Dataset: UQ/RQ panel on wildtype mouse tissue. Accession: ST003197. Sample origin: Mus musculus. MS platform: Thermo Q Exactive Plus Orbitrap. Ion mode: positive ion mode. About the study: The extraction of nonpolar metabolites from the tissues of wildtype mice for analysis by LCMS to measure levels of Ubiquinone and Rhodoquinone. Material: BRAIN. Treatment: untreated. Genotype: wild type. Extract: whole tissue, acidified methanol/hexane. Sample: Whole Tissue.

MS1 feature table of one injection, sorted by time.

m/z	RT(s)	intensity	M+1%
879.767	301	3.7e4	-
686.427	301	3.4e4	-
841.690	301	3.3e4	-
621.435	301	3.3e4	-
789.608	301	3.0e4	-
957.737	301	2.6e4	-
686.544	301	2.4e4	-
618.607	301	2.3e4	-
941.734	302	7.2e4	60
901.714	302	5.4e4	-
967.763	302	3.7e4	-
626.595	302	3.4e4	58
769.690	302	3.0e4	-
770.552	302	2.5e4	-
625.399	302	2.2e4	-
631.635	302	7.9e4	-
915.720	302	5.0e4	65
905.781	302	4.1e4	-
962.805	302	4.0e4	77
879.742	302	3.5e4	-
855.175	302	2.6e4	-
935.719	303	6.5e4	-
936.764	303	5.4e4	-
905.757	303	3.7e4	-
670.621	303	2.6e4	-
854.708	303	2.5e4	-
891.681	304	5.3e4	-
980.279	304	4.7e4	96
822.630	305	5.0e4	-
884.196	305	2.3e4	-
644.498	305	4.7e4	-
604.609	305	4.5e4	-
780.555	305	2.4e4	-
885.712	306	5.9e4	-
622.619	306	5.8e4	61
833.679	306	4.4e4	-
621.445	306	3.1e4	-
934.687	306	3.0e4	-
793.692	307	2.3e4	-
792.541	307	4.3e4	-
916.697	307	3.9e4	-
606.623	307	3.6e4	-
635.457	307	2.6e4	25
913.218	307	2.4e4	-
889.682	308	3.7e4	-
841.699	308	3.6e4	-
888.778	308	3.3e4	-
785.640	308	2.9e4	-
808.702	308	2.8e4	-
688.646	308	2.7e4	-
838.676	309	4.9e4	65
868.703	309	4.5e4	-
888.763	309	3.8e4	-
837.668	309	3.4e4	-
887.750	309	3.0e4	-
668.635	309	2.6e4	-
862.768	309	3.0e4	-
881.671	310	9.4e4	65
876.729	310	7.9e4	65
956.795	310	5.0e4	-
931.797	310	4.5e4	-
958.809	310	2.9e4	-
853.742	310	2.9e4	84
933.697	310	8.4e4	-
928.748	310	8.0e4	70
983.278	310	2.8e4	-
812.694	311	9.2e4	-
824.658	311	9.0e4	81
960.838	311	3.0e4	-
899.747	311	2.4e4	-
760.583	311	2.3e4	-
857.659	311	2.2e4	-
940.763	312	3.3e4	-
801.676	312	3.3e4	-
971.764	312	3.0e4	-
819.578	312	2.6e4	-
820.721	312	2.9e4	-
717.564	312	2.7e4	-
901.675	313	2.6e4	-
946.753	313	2.4e4	72
950.830	313	2.3e4	-
799.650	313	9.7e4	-
778.572	313	7.0e4	-
957.777	313	2.3e4	-
934.824	314	5.9e4	-
772.527	314	2.3e4	-
773.635	315	7.8e4	-
768.674	315	6.8e4	-
886.732	315	6.5e4	-
769.687	315	4.3e4	-
636.637	315	3.9e4	60
885.717	315	8.8e4	-
880.770	315	6.5e4	-
644.618	315	3.4e4	42
970.766	315	2.8e4	-
881.756	316	3.8e4	-
685.431	317	6.5e4	-
618.620	317	3.8e4	41
943.728	317	3.8e4	-
650.649	317	3.2e4	-
793.546	317	3.1e4	-
872.763	317	2.7e4	-
818.567	317	4.5e4	-
779.571	317	3.4e4	-
738.521	317	2.7e4	41
933.822	318	4.5e4	-
655.604	318	2.4e4	-
801.683	318	2.4e4	-
765.519	318	2.3e4	-
685.420	319	6.4e4	-
879.758	319	5.3e4	-
618.607	319	3.0e4	-
705.133	320	7.3e4	59
867.683	320	6.2e4	-
666.697	320	5.4e4	-
753.559	320	4.4e4	-
686.434	320	3.2e4	-
680.664	320	5.2e4	48
815.691	320	2.4e4	-
838.671	321	7.6e4	-
814.545	321	3.2e4	-
881.656	321	2.4e4	-
692.709	321	2.4e4	-
793.611	322	9.3e4	-
794.613	322	8.8e4	44
839.672	322	8.1e4	-
730.568	322	8.0e4	-
843.709	322	7.4e4	57
907.656	322	4.7e4	45
916.812	322	4.0e4	-
840.694	322	4.0e4	-
855.737	322	3.0e4	65
615.498	322	2.7e4	-
640.679	322	2.4e4	-
956.779	322	2.3e4	-
860.740	323	5.6e4	59
940.786	323	5.3e4	66
634.650	323	5.3e4	47
915.793	323	4.6e4	-
632.547	323	4.0e4	38
748.560	323	3.3e4	-
819.570	323	3.0e4	-
774.546	323	2.8e4	-
658.510	323	2.6e4	-
790.526	323	2.5e4	-
886.750	323	8.4e4	66
912.751	323	7.3e4	91
958.812	323	6.4e4	61
766.528	323	5.5e4	-
792.550	323	5.1e4	-
925.691	323	4.9e4	77
889.787	323	3.7e4	-
614.487	323	3.3e4	-
817.700	323	2.4e4	-
776.562	324	9.1e4	-
914.777	324	8.3e4	-
829.704	324	4.7e4	-
920.718	324	4.4e4	-
934.827	324	4.3e4	-
951.692	324	3.5e4	-
798.551	324	3.0e4	-
808.554	324	2.9e4	-
667.701	324	2.5e4	-
907.782	325	3.4e4	-
924.761	325	2.9e4	-
642.506	325	2.5e4	-
973.729	326	6.6e4	61
608.642	326	4.3e4	29
780.577	326	3.3e4	-
994.794	326	2.9e4	74
972.778	326	2.7e4	-
989.698	326	7.0e4	66
908.813	327	4.6e4	-
898.763	327	3.8e4	-
738.532	327	2.7e4	-
939.756	328	5.0e4	-
737.548	328	4.2e4	-
891.676	328	3.4e4	-
925.701	328	2.7e4	-
876.813	328	2.3e4	-
972.768	328	2.7e4	-
941.778	328	2.3e4	-
929.736	329	3.1e4	-
936.704	329	3.0e4	-
932.804	329	3.6e4	-
722.495	331	4.4e4	-
907.658	331	2.6e4	-
688.525	332	3.4e4	-
621.442	332	3.1e4	-
770.563	332	3.0e4	-
849.655	332	2.4e4	-
788.635	332	2.4e4	-
610.610	333	7.7e4	-
917.674	333	4.5e4	-
891.661	333	4.5e4	-
835.566	333	3.3e4	-
767.526	333	2.9e4	-
774.548	333	2.9e4	-
933.670	333	2.7e4	-
826.695	333	2.7e4	67
881.652	333	2.7e4	-
822.631	333	2.5e4	-
600.614	333	2.3e4	-
819.594	333	3.8e4	49
717.563	333	2.3e4	-
841.694	334	4.9e4	-
899.720	334	3.2e4	-
717.432	334	3.1e4	51
842.714	337	4.3e4	68
822.639	337	2.2e4	-
924.768	338	3.6e4	-
965.687	338	2.9e4	77
971.798	338	2.8e4	77
944.777	339	8.1e4	70
808.569	339	2.9e4	51
949.725	339	2.8e4	-
914.784	339	8.1e4	-
917.795	340	7.0e4	-
942.824	340	6.7e4	70
930.806	341	2.4e4	-
845.729	341	7.8e4	-
918.833	341	4.6e4	-
812.706	341	3.3e4	-
960.825	341	3.0e4	60
834.686	341	2.8e4	-
862.755	342	7.0e4	-
846.743	342	4.6e4	-
883.671	342	4.5e4	-
932.801	342	4.1e4	54
960.837	342	2.7e4	-
937.731	343	7.1e4	60
912.725	344	5.3e4	-
906.786	344	3.4e4	-
884.677	344	3.1e4	-
885.695	344	2.8e4	-
934.833	344	2.5e4	-
864.784	344	2.8e4	-
611.629	345	3.5e4	-
790.534	345	2.4e4	-
996.801	347	2.7e4	72
793.556	347	3.2e4	54
815.522	347	2.3e4	-
754.572	348	9.3e4	-
919.706	348	5.5e4	-
828.551	349	3.9e4	-
814.531	349	3.8e4	-
780.580	349	3.8e4	-
611.618	349	3.6e4	-
808.558	349	3.3e4	-
621.631	349	3.3e4	47
774.548	349	3.1e4	-
798.545	349	3.1e4	50
631.627	349	3.0e4	-
600.613	349	2.7e4	-
822.637	349	2.7e4	-
818.573	349	4.8e4	66
915.684	349	4.4e4	-
636.668	349	4.0e4	47
744.562	349	3.3e4	-
738.520	349	2.7e4	-
946.787	350	5.4e4	72
748.563	350	3.5e4	-
941.696	351	7.7e4	47
925.727	351	4.8e4	62
724.523	351	4.0e4	-
967.705	351	3.5e4	62
926.730	351	3.2e4	90
790.528	352	2.9e4	-
889.654	352	2.4e4	-
605.536	352	2.4e4	-
906.736	352	8.4e4	-
891.800	352	3.6e4	84
908.735	352	3.2e4	-
916.811	353	6.0e4	-
944.851	353	3.7e4	-
861.683	354	6.7e4	-
862.683	354	6.4e4	53
873.771	355	3.4e4	-
818.730	355	3.0e4	-
903.746	355	2.3e4	-
891.661	355	9.7e4	-
844.744	355	6.5e4	60
849.687	355	4.5e4	-
864.785	355	3.9e4	-
885.695	355	3.5e4	-
924.789	355	3.3e4	-
839.645	355	2.7e4	-
915.696	355	2.3e4	-
884.684	355	2.3e4	-
875.707	356	6.4e4	58
865.650	356	5.6e4	77
846.766	356	2.5e4	-
901.725	357	7.5e4	66
872.768	357	4.4e4	-
828.696	357	2.7e4	-
823.677	357	2.5e4	76
874.783	357	2.4e4	-
822.634	357	2.4e4	-
892.685	357	4.8e4	-
899.786	357	4.2e4	-
638.653	357	2.6e4	-
791.540	357	2.4e4	-
886.694	357	2.3e4	70
834.685	358	2.3e4	-
871.756	358	8.1e4	-
685.431	358	6.7e4	-
920.708	358	3.9e4	-
913.719	358	3.1e4	-
814.521	358	2.9e4	-
848.638	358	2.5e4	-
686.546	359	2.3e4	-
768.549	360	7.0e4	55
748.561	360	3.2e4	-
840.533	360	2.5e4	-
772.510	360	4.0e4	-
779.152	360	3.7e4	66
611.628	360	3.3e4	-
765.522	360	2.9e4	-
933.684	360	2.9e4	47
925.805	360	2.8e4	-
771.652	361	4.4e4	-
772.643	361	2.2e4	-
840.544	361	2.7e4	-
840.698	362	2.7e4	-
808.678	363	4.8e4	-
925.788	363	2.6e4	-
808.686	363	4.7e4	54
972.806	363	4.0e4	76
923.761	364	6.6e4	-
899.785	364	4.0e4	69
840.538	364	2.7e4	55
714.595	364	2.4e4	67
944.834	364	2.3e4	-
610.612	365	7.7e4	42
924.776	365	3.5e4	-
918.827	365	2.6e4	-
873.766	366	2.6e4	-
841.696	368	2.8e4	-
910.704	369	3.6e4	-
626.578	369	3.3e4	-
868.694	369	3.0e4	-
642.606	369	2.8e4	34
767.532	369	2.7e4	-
667.611	369	2.3e4	-
901.667	369	2.3e4	-
936.716	369	2.3e4	-
611.594	369	4.9e4	-
808.561	369	2.3e4	41
666.611	371	5.7e4	-
863.695	371	7.0e4	62
901.638	371	4.1e4	-
908.741	371	3.2e4	-
885.675	372	7.2e4	61
704.539	373	2.4e4	-
953.753	374	2.2e4	84
654.609	375	4.8e4	-
636.589	375	4.6e4	-
970.726	375	2.3e4	-
694.635	376	4.2e4	51
948.808	376	3.8e4	69
780.578	376	2.3e4	60
611.580	376	5.8e4	-
621.439	376	3.1e4	-
927.740	377	8.8e4	67
969.723	377	2.9e4	-
744.570	377	2.5e4	-
918.680	378	4.9e4	-
818.575	378	3.5e4	-
810.696	378	3.5e4	-
865.670	378	2.5e4	-
926.827	379	2.9e4	-
901.719	380	5.8e4	68
732.559	380	2.4e4	-
913.725	382	3.8e4	-
938.723	382	2.9e4	-
915.696	382	2.7e4	-
884.683	382	2.6e4	-
961.693	382	2.6e4	75
868.688	382	6.7e4	-
935.702	382	4.8e4	71
879.760	383	4.5e4	-
905.761	383	4.0e4	-
848.789	384	3.1e4	-
826.701	385	3.5e4	34
853.731	385	2.6e4	-
891.673	386	3.2e4	-
710.512	386	2.3e4	-
820.741	387	4.8e4	51
825.702	387	4.5e4	-
841.684	387	4.4e4	70
891.686	388	4.5e4	-
870.714	388	3.7e4	-
885.692	388	2.9e4	-
912.715	388	2.9e4	-
941.706	388	2.5e4	-
642.507	388	2.3e4	-
884.680	388	2.3e4	-
636.599	391	3.6e4	-
772.509	391	3.3e4	-
880.629	392	4.0e4	-
